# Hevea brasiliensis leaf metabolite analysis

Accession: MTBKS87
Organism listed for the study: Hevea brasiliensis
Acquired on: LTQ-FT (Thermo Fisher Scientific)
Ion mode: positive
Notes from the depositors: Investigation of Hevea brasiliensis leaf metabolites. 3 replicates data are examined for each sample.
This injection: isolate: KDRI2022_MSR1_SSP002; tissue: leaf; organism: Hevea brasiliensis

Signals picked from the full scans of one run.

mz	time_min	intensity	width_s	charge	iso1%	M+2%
464.086	26.95	1.6e4	12	-	-	-
236.184	26.95	1.5e4	41	-	-	-
381.036	26.95	1.1e4	16	-	-	-
694.235	26.95	7.6e3	9	-	-	-
266.233	26.95	7.1e3	18	-	-	-
331.173	26.95	7.0e3	7	-	-	-
419.189	26.95	6.4e3	10	-	-	-
405.207	26.95	5.9e3	33	-	-	-
358.081	26.98	2.1e4	6	-	-	-
715.155	26.98	1.8e4	10	1	42	-
699.190	26.98	1.8e4	8	-	-	-
527.131	26.98	1.1e4	5	-	-	-
383.072	26.98	8.3e3	15	-	-	-
591.205	27.08	2.6e4	9	1	26	-
271.189	27.08	2.1e4	6	-	-	-
586.249	27.08	1.9e4	9	-	-	-
469.354	27.08	1.8e4	16	-	-	-
473.169	27.08	1.7e4	6	-	-	-
383.136	27.08	1.4e4	7	-	-	-
304.634	27.08	9.1e3	25	-	-	-
765.265	27.08	8.3e3	9	-	-	-
382.029	27.08	7.6e3	19	-	-	-
822.408	27.08	6.2e3	22	-	-	-
411.188	27.13	1.1e4	11	-	-	-
411.196	27.13	7.8e3	17	-	-	-
811.905	27.13	7.2e3	19	-	-	-
473.170	27.15	2.5e4	9	1	21	-
255.112	27.15	1.5e4	11	-	-	-
479.186	27.15	1.1e4	11	-	-	-
406.232	27.15	9.5e3	13	-	-	-
455.249	27.17	1.4e4	10	-	-	-
591.317	27.20	1.1e4	9	-	-	-
472.276	27.20	7.8e3	9	-	-	-
249.206	27.22	9.4e3	54	-	-	-
765.258	27.27	1.4e4	11	-	-	-
480.169	27.27	1.0e4	11	-	-	-
760.303	27.27	9.2e3	9	-	-	-
304.634	27.27	8.3e3	14	-	-	-
311.001	27.27	5.4e3	29	-	-	-
469.353	27.29	2.0e4	6	-	-	-
483.280	27.29	1.2e4	8	-	-	-
540.947	27.29	1.0e4	27	-	-	-
505.261	27.29	1.0e4	6	-	-	-
309.991	27.29	9.4e3	87	-	-	-
309.004	27.29	7.9e3	36	-	-	-
565.156	27.29	5.3e3	6	-	-	-
379.039	27.32	2.5e4	24	-	-	-
271.188	27.32	1.7e4	10	-	-	-
305.142	27.32	7.6e3	35	-	-	-
405.458	27.32	6.9e3	7	-	-	-
305.136	27.32	6.3e3	81	-	-	-
379.029	27.32	5.8e3	13	-	-	-
757.269	27.32	5.7e3	7	-	-	-
562.342	27.32	5.3e3	169	-	-	-
439.158	27.34	9.8e3	14	-	-	-
434.202	27.34	9.4e3	8	-	-	-
341.138	27.34	8.3e3	6	-	-	-
382.171	27.34	7.6e3	11	-	-	-
532.162	27.34	6.4e3	10	-	-	-
557.234	27.34	5.9e3	10	-	-	-
280.592	27.36	9.5e3	8	-	-	-
1099.402	27.36	5.7e3	9	-	-	-
561.173	27.39	3.2e4	12	1	23	-
236.184	27.39	1.4e4	10	-	-	-
539.635	27.39	5.5e3	10	-	-	-
623.165	27.41	2.6e4	12	1	45	-
330.110	27.41	1.5e4	10	-	-	-
280.597	27.41	1.5e4	12	-	-	-
521.202	27.41	9.1e3	9	-	-	-
311.128	27.41	7.4e3	9	-	-	-
629.182	27.41	6.9e3	10	-	-	-
271.188	27.43	1.7e4	9	1	20	-
419.170	27.43	7.9e3	6	-	-	-
266.233	27.43	5.6e3	22	-	-	-
558.187	27.43	5.3e3	10	-	-	-
558.255	27.46	2.9e4	10	1	35	-
591.205	27.46	1.2e4	10	-	-	-
586.249	27.46	9.1e3	12	-	-	-
271.188	27.53	1.8e4	10	-	-	-
311.995	27.53	1.4e4	42	-	-	-
304.641	27.53	1.2e4	68	-	-	-
304.634	27.53	9.4e3	25	2	49	-
405.459	27.53	6.0e3	20	-	-	-
469.354	27.56	2.2e4	17	1	36	-
540.612	27.58	1.3e4	28	-	-	-
795.197	27.58	9.3e3	7	-	-	-
365.084	27.58	9.1e3	4	-	-	-
304.635	27.58	7.1e3	4	-	-	-
585.289	27.58	6.6e3	6	-	-	-
377.042	27.61	3.4e4	29	-	-	-
773.214	27.61	2.6e4	7	1	39	-
381.036	27.61	9.8e3	10	-	-	-
627.156	27.61	9.8e3	9	-	-	-
405.208	27.61	8.1e3	20	2	39	-
405.447	27.61	5.6e3	10	-	-	-
510.177	27.65	8.1e3	9	-	-	-
439.230	27.68	8.5e3	9	-	-	-
510.179	27.70	1.9e4	7	-	-	-
365.075	27.70	8.8e3	12	-	-	-
304.635	27.70	6.2e3	9	-	-	-
469.353	27.73	1.9e4	9	-	-	-
474.142	27.73	6.0e3	9	-	-	-
236.184	27.75	1.7e4	29	-	-	-
480.169	27.75	1.5e4	10	-	-	-
360.129	27.75	1.3e4	12	-	-	-
271.188	27.78	1.7e4	9	1	23	-
381.036	27.78	9.5e3	7	-	-	-
366.088	27.78	9.5e3	12	-	-	-
304.634	27.78	7.6e3	10	-	-	-
443.298	27.78	6.1e3	6	-	-	-
757.268	27.78	5.6e3	14	-	-	-
405.447	27.78	5.4e3	9	-	-	-
309.999	27.80	2.9e4	9	-	-	-
405.458	27.80	5.6e3	7	-	-	-
311.995	27.82	1.5e4	50	-	-	-
1123.647	27.82	1.0e4	50	1	76	-
309.597	27.82	5.4e3	12	-	-	-
556.218	27.85	5.9e3	14	-	-	-
561.186	27.87	1.2e4	13	-	-	-
556.231	27.87	5.6e3	9	-	-	-
521.202	27.87	5.4e3	9	-	-	-
361.090	27.89	5.8e3	12	-	-	-
379.039	27.92	2.6e4	29	-	-	-
821.407	27.92	1.5e4	70	-	-	-
503.191	27.92	1.4e4	12	1	30	-
561.173	27.92	9.9e3	14	-	-	-
623.165	27.92	7.1e3	16	-	-	-
280.597	27.92	5.6e3	16	-	-	-
311.001	27.92	5.3e3	17	-	-	-
491.336	27.94	1.0e4	23	-	-	-
698.259	27.94	8.0e3	6	-	-	-
266.233	27.94	5.8e3	10	-	-	-
731.161	27.97	1.5e4	10	1	46	-
617.340	27.99	1.2e4	12	-	-	-
867.215	28.02	1.1e4	10	1	52	-
304.634	28.02	9.5e3	27	-	-	-
305.142	28.02	7.3e3	64	-	-	-
311.001	28.02	6.9e3	28	-	-	-
405.208	28.02	6.9e3	19	2	39	-
305.136	28.02	6.4e3	47	-	-	-
649.138	28.04	1.8e4	11	1	33	-
563.202	28.04	8.2e3	11	-	-	-
579.141	28.04	7.5e3	14	-	-	-
405.459	28.04	6.2e3	13	-	-	-
208.039	28.04	5.4e3	30	-	-	-
579.128	28.06	8.6e3	12	-	-	-
541.280	28.06	6.6e3	25	-	-	-
558.255	28.09	2.6e4	11	1	34	-
531.139	28.09	5.6e3	9	-	-	-
379.039	28.13	2.5e4	21	-	-	-
469.354	28.13	2.1e4	17	-	-	-
381.036	28.13	9.6e3	15	-	-	-
464.207	28.13	6.0e3	9	-	-	-
464.198	28.13	6.0e3	11	-	-	-
469.153	28.13	5.9e3	9	-	-	-
370.121	28.15	7.8e3	8	-	-	-
369.115	28.17	8.0e3	11	-	-	-
249.206	28.17	6.5e3	34	-	-	-
236.184	28.20	1.5e4	16	-	-	-
441.246	28.20	1.4e4	7	-	-	-
369.109	28.20	1.1e4	11	1	21	-
539.189	28.20	1.1e4	15	1	31	-
391.100	28.20	8.2e3	9	-	-	-
494.097	28.20	8.2e3	9	-	-	-
436.291	28.20	7.6e3	11	-	-	-
265.576	28.20	6.7e3	7	-	-	-
413.082	28.20	6.6e3	9	-	-	-
475.215	28.27	9.9e3	6	-	-	-
559.179	28.29	8.7e3	13	-	-	-
554.224	28.29	5.9e3	12	-	-	-
470.260	28.32	8.1e3	10	-	-	-
409.172	28.34	2.5e4	12	1	24	-
387.191	28.34	2.3e4	9	1	22	-
795.379	28.34	2.1e4	7	1	31	-
773.396	28.34	1.8e4	7	-	-	-
404.217	28.34	1.7e4	9	1	15	-
304.641	28.34	1.4e4	16	-	-	-
404.225	28.34	1.4e4	13	-	-	-
843.455	28.34	1.4e4	12	-	-	-
387.197	28.34	1.1e4	10	-	-	-
451.030	28.34	1.1e4	10	-	-	-
790.423	28.34	9.6e3	9	-	-	-
753.379	28.34	7.0e3	12	-	-	-
1003.513	28.34	6.8e3	9	-	-	-
405.208	28.34	6.3e3	9	-	-	-
471.154	28.37	2.8e4	7	-	-	-
469.354	28.37	2.7e4	37	-	-	-
477.171	28.37	1.5e4	9	-	-	-
995.476	28.37	1.3e4	9	1	56	-
254.104	28.37	1.1e4	7	-	-	-
406.175	28.37	1.1e4	7	-	-	-
610.212	28.37	8.1e3	24	-	-	-
612.209	28.37	7.6e3	13	-	-	-
382.029	28.37	7.1e3	33	-	-	-
307.994	28.39	1.6e4	505	-	-	-
405.459	28.39	7.2e3	21	-	-	-
405.447	28.39	6.8e3	27	-	-	-
236.180	28.39	6.3e3	17	-	-	-
812.418	28.39	6.3e3	22	-	-	-
379.039	28.44	2.7e4	18	1	14	-
